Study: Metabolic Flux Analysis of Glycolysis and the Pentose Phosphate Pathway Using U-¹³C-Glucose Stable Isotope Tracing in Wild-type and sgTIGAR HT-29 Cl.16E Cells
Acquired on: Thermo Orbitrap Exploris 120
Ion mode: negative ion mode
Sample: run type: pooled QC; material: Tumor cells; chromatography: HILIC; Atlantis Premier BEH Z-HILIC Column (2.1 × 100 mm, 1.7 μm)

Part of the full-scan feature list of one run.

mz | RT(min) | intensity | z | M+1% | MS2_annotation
335.2203 | 0.40 | 4.0e5 | 1 | 27 |
238.0719 | 0.40 | 3.7e5 | - | - |
152.0354 | 0.40 | 3.2e5 | - | - |
227.2016 | 0.41 | 1.1e7 | 1 | 14 |
365.1393 | 0.41 | 2.5e6 | 1 | 24 |
237.1861 | 0.41 | 4.4e5 | 1 | 14 |
321.2436 | 0.41 | 2.5e5 | - | - |
171.1390 | 0.42 | 7.0e6 | 1 | 11 |
297.2434 | 0.42 | 3.6e6 | 1 | 20 |
328.2315 | 0.42 | 2.5e6 | 1 | 25 |
213.1860 | 0.42 | 2.0e6 | 1 | 14 |
225.1860 | 0.42 | 1.6e6 | 1 | 15 |
299.2591 | 0.42 | 9.8e5 | 1 | 23 |
295.2277 | 0.42 | 8.4e5 | 1 | 20 |
342.2470 | 0.42 | 7.3e5 | 1 | 24 |
319.2279 | 0.42 | 4.7e5 | 1 | 22 |
217.9764 | 0.42 | 3.3e5 | - | - |
349.1443 | 0.42 | 2.7e5 | 1 | 23 |
343.2280 | 0.42 | 2.4e5 | - | - |
195.1390 | 0.43 | 1.5e6 | 1 | 12 | C12H19O2-
239.1288 | 0.43 | 1.1e6 | 1 | 15 |
223.1704 | 0.43 | 4.0e5 | 1 | 15 |
151.0401 | 0.43 | 2.8e5 | - | - |
317.2120 | 0.43 | 2.7e5 | - | - |
195.0663 | 0.43 | 2.7e5 | - | - |
207.1390 | 0.43 | 2.6e5 | - | - |
223.1340 | 0.43 | 2.6e5 | - | - |
199.1703 | 0.43 | 6.4e6 | 1 | 13 |
269.2122 | 0.43 | 2.2e6 | 1 | 17 |
224.0565 | 0.43 | 7.5e5 | - | - |
281.1736 | 0.43 | 2.6e5 | - | - |
255.1970 | 0.43 | 2.5e5 | - | - |
211.1703 | 0.44 | 6.6e5 | 1 | 14 |
225.0719 | 0.44 | 4.5e5 | - | - |
269.1312 | 0.45 | 3.2e6 | 1 | 19 |
185.1547 | 0.45 | 3.0e6 | 1 | 12 |
271.2278 | 0.45 | 1.6e6 | 1 | 19 |
311.2227 | 0.45 | 3.5e5 | 1 | 20 |
197.1547 | 0.46 | 1.0e6 | 1 | 14 |
167.0615 | 0.46 | 2.8e5 | - | - |
241.1809 | 0.46 | 2.5e5 | 1 | 16 |
353.0488 | 0.47 | 1.7e6 | 1 | 19 |
277.1445 | 0.47 | 6.6e5 | 1 | 18 |
230.9969 | 0.47 | 4.2e5 | - | - |
182.0095 | 0.47 | 3.0e5 | 1 | 9 |
171.1390 | 0.47 | 6.0e6 | 1 | 11 |
241.0731 | 0.47 | 1.5e6 | 1 | 15 |
183.0047 | 0.47 | 9.2e5 | - | - | 2,4-Dinitrophenol, C6H4N2O5 [M-H]-
251.1653 | 0.47 | 6.0e5 | 1 | 16 |
313.2385 | 0.47 | 2.9e5 | 1 | 19 |
183.1390 | 0.48 | 6.9e5 | 1 | 12 |
273.1270 | 0.48 | 5.5e5 | 2 | 29 |
253.1236 | 0.48 | 2.7e5 | 1 | 21 |
227.1653 | 0.48 | 2.6e5 | 1 | 18 |
293.1758 | 0.49 | 3.7e6 | 1 | 20 |
236.1054 | 0.49 | 1.5e6 | 1 | 13 |
215.0020 | 0.49 | 9.4e5 | - | - | C8H7O5S-
221.1547 | 0.49 | 8.0e5 | 1 | 15 |
295.1339 | 0.49 | 3.7e5 | 1 | 22 | C19H19O3-
225.0076 | 0.50 | 4.8e5 | - | - |
169.1234 | 0.50 | 4.3e5 | 1 | 10 |
157.1234 | 0.51 | 1.7e7 | 1 | 10 |
239.1265 | 0.51 | 8.7e5 | 1 | 11 |
213.1496 | 0.51 | 4.8e5 | 1 | 13 |
237.1860 | 0.51 | 2.9e5 | 1 | 18 |
187.0070 | 0.52 | 2.1e6 | - | - |
269.1394 | 0.52 | 1.2e6 | 1 | 14 |
172.0404 | 0.52 | 4.0e5 | - | - |
159.0563 | 0.52 | 3.1e5 | - | - |
285.2071 | 0.54 | 2.9e5 | 1 | 18 |
270.2074 | 0.54 | 2.9e5 | - | - |
289.1656 | 0.54 | 2.4e5 | - | - |
209.1546 | 0.55 | 7.1e6 | 1 | 13 |
253.1445 | 0.55 | 4.0e6 | 1 | 16 |
329.2333 | 0.55 | 1.6e6 | 1 | 21 |
199.1339 | 0.55 | 6.4e5 | 1 | 13 | C11H19O3-
324.2179 | 0.55 | 4.5e5 | 1 | 19 |
297.1343 | 0.55 | 4.2e5 | 1 | 13 |
201.1132 | 0.55 | 4.2e5 | - | - |
215.1652 | 0.55 | 3.1e5 | 1 | 12 |
335.1475 | 0.55 | 2.7e5 | - | - |
201.1495 | 0.55 | 2.4e5 | 1 | 13 |
287.2227 | 0.55 | 2.4e5 | 1 | 17 |
381.1916 | 0.55 | 2.6e6 | 1 | 22 | C20H29O7-
303.0640 | 0.55 | 1.4e6 | 1 | 15 |
172.9913 | 0.55 | 1.1e6 | 1 | 6 |
193.0905 | 0.55 | 8.3e5 | - | - |
221.0818 | 0.55 | 8.1e5 | - | - |
187.1339 | 0.55 | 7.0e5 | - | - |
185.1183 | 0.55 | 6.3e5 | 1 | 12 |
177.0920 | 0.55 | 5.0e5 | - | - |
163.0612 | 0.55 | 4.7e5 | - | - |
285.1260 | 0.55 | 4.3e5 | - | - |
173.1182 | 0.55 | 4.1e5 | - | - |
198.0771 | 0.55 | 3.0e5 | - | - |
345.2282 | 0.55 | 2.5e5 | - | - |
339.0405 | 0.55 | 2.4e5 | - | - |
242.1761 | 0.56 | 3.8e6 | 1 | 13 | C13H24NO3-
192.0488 | 0.56 | 3.5e6 | 1 | 10 | C10H10NOS-
289.1016 | 0.56 | 8.7e5 | 1 | 17 | C15H17N2O2S-
296.0822 | 0.56 | 6.8e5 | - | - |
329.1904 | 0.56 | 4.9e5 | - | - |
333.0914 | 0.56 | 3.4e5 | 1 | 19 |
188.0387 | 0.57 | 3.9e5 | 1 | 7 | C7H10NO3S-
171.1027 | 0.57 | 3.1e5 | 1 | 10 | C9H15O3-
371.0594 | 0.81 | 3.9e5 | 1 | 20 |
182.0459 | 0.82 | 4.1e5 | 1 | 9 |
168.0666 | 0.97 | 3.4e6 | 1 | 9 | pyridoxine, C8H11NO3 [M-H]-
150.0561 | 0.97 | 2.1e6 | 1 | 10 | C8H8NO2-
166.0510 | 0.98 | 2.1e6 | 1 | 9 | Pyridoxal, C8H9NO3 [M-H]-
183.0662 | 1.09 | 8.8e6 | 1 | 10 |
353.0488 | 1.09 | 4.7e6 | 1 | 21 |
268.0438 | 1.09 | 4.4e5 | 1 | 10 |
375.0307 | 1.10 | 4.7e5 | 1 | 23 |
266.0895 | 1.25 | 2.6e5 | 1 | 13 |
243.0622 | 1.41 | 2.1e6 | 1 | 10 |
200.0565 | 1.41 | 4.2e5 | 1 | 9 | C8H10NO5-
248.0790 | 1.41 | 4.1e5 | 1 | 15 |
279.0389 | 1.41 | 3.6e5 | 1 | 11 |
306.0579 | 1.41 | 2.5e5 | 1 | 10 |
192.0666 | 1.48 | 3.1e5 | 1 | 11 | C10H10NO3-
234.9915 | 1.55 | 2.6e5 | 1 | 10 |
245.8947 | 1.60 | 7.4e6 | - | - |
152.9114 | 1.60 | 1.5e6 | - | - |
247.8921 | 1.60 | 1.1e6 | 1 | 4 |
197.9064 | 1.60 | 8.4e5 | - | - |
161.9136 | 1.60 | 8.4e5 | - | - |
225.9266 | 1.60 | 6.5e5 | - | - |
241.8990 | 1.60 | 3.3e5 | - | - |
243.8993 | 1.60 | 1.9e7 | - | - |
209.9490 | 1.60 | 1.7e7 | 1 | 12 |
198.9043 | 1.60 | 1.1e7 | 1 | 0 |
244.8971 | 1.60 | 7.5e6 | 1 | 5 |
195.9060 | 1.60 | 6.2e5 | - | - |
199.9017 | 1.60 | 4.2e5 | 1 | 5 |
231.9435 | 1.60 | 4.2e5 | - | - |
240.9021 | 1.60 | 3.4e5 | - | - |
202.0788 | 1.61 | 2.9e5 | 1 | 12 |
334.9779 | 1.63 | 9.8e5 | - | - |
336.9731 | 1.63 | 4.1e5 | 1 | 10 |
171.8853 | 1.64 | 4.6e5 | - | - |
235.0700 | 1.68 | 6.3e5 | 1 | 10 |
238.0445 | 1.68 | 5.8e5 | 1 | 7 |
153.0670 | 1.69 | 5.5e5 | 1 | 8 |
158.0823 | 1.69 | 2.6e5 | 1 | 8 | C7H12NO3-
151.0262 | 1.86 | 1.8e6 | 1 | 7 |
163.0183 | 1.87 | 3.0e5 | 1 | 6 | C4H7N2O3S-
186.1136 | 1.92 | 7.2e5 | 1 | 10 |
267.0735 | 2.01 | 1.3e6 | 1 | 12 |
272.0903 | 2.01 | 3.2e5 | 1 | 20 |
234.9758 | 2.07 | 3.3e5 | - | - |
217.0030 | 2.09 | 6.8e5 | - | - |
235.9735 | 2.11 | 2.9e5 | - | - |
246.0747 | 2.20 | 2.0e6 | 1 | 13 |
164.0717 | 2.21 | 4.3e7 | 1 | 10 | C9H11NO2 [M-H]-
351.1324 | 2.21 | 3.3e6 | 1 | 21 |
296.0735 | 2.21 | 1.1e6 | 1 | 8 |
233.0779 | 2.21 | 8.4e5 | 1 | 9 |
269.0545 | 2.21 | 5.6e5 | 1 | 10 |
367.1065 | 2.21 | 3.0e5 | 1 | 23 |
249.0492 | 2.22 | 1.6e6 | 1 | 10 |
222.0303 | 2.22 | 3.0e5 | - | - |
317.1483 | 2.31 | 5.2e5 | 1 | 16 |
208.0649 | 2.32 | 6.5e5 | 1 | 9 |
209.1547 | 2.32 | 3.4e5 | 1 | 15 |
243.0622 | 2.32 | 3.2e5 | 1 | 11 |
215.0649 | 2.32 | 1.3e6 | 1 | 7 |
272.0990 | 2.32 | 2.6e5 | 1 | 19 |
283.1639 | 2.33 | 3.7e6 | 1 | 13 |
212.0904 | 2.33 | 3.0e6 | 1 | 9 |
299.1379 | 2.33 | 2.4e5 | 1 | 14 |
378.1204 | 2.33 | 2.4e5 | 1 | 19 |
365.1668 | 2.34 | 4.6e5 | 1 | 16 |
313.0975 | 2.34 | 2.7e5 | 1 | 14 |
188.0459 | 2.34 | 2.6e5 | 1 | 7 |
181.0506 | 2.44 | 2.8e5 | 1 | 10 |
216.9901 | 2.46 | 8.1e5 | 1 | 5 |
214.0156 | 2.46 | 5.8e5 | 1 | 7 |
287.0141 | 2.48 | 4.3e5 | 1 | 9 |
166.0180 | 2.50 | 9.0e5 | 1 | 5 | C4H8NO4S-
285.0874 | 2.51 | 8.6e5 | - | - |
212.0904 | 2.51 | 2.1e6 | 1 | 10 |
215.0649 | 2.51 | 5.2e5 | 1 | 7 |
188.0459 | 2.51 | 2.6e5 | 1 | 6 |
283.1638 | 2.52 | 2.3e6 | 1 | 12 |
365.1667 | 2.52 | 2.4e5 | 1 | 17 |
356.1589 | 2.55 | 6.9e5 | 1 | 17 |
203.0825 | 2.55 | 1.0e7 | 1 | 12 |
288.0601 | 2.55 | 5.3e5 | 1 | 13 |
159.0927 | 2.55 | 4.9e5 | 1 | 12 |
261.0411 | 2.55 | 2.8e5 | 1 | 11 |
225.0644 | 2.56 | 5.3e5 | 1 | 12 |
160.0615 | 2.57 | 2.8e5 | 1 | 8 |
307.0674 | 2.58 | 3.1e5 | 1 | 14 |
296.0735 | 2.64 | 6.1e6 | 1 | 9 |
233.0779 | 2.64 | 8.5e6 | 1 | 9 | C8H13N2O6-
269.0546 | 2.64 | 4.1e6 | 1 | 9 | C8H14ClN2O6-
366.0975 | 2.64 | 2.8e5 | 1 | 16 |
251.0972 | 2.66 | 1.0e6 | 1 | 11 |
281.1077 | 2.67 | 8.5e5 | 1 | 14 |
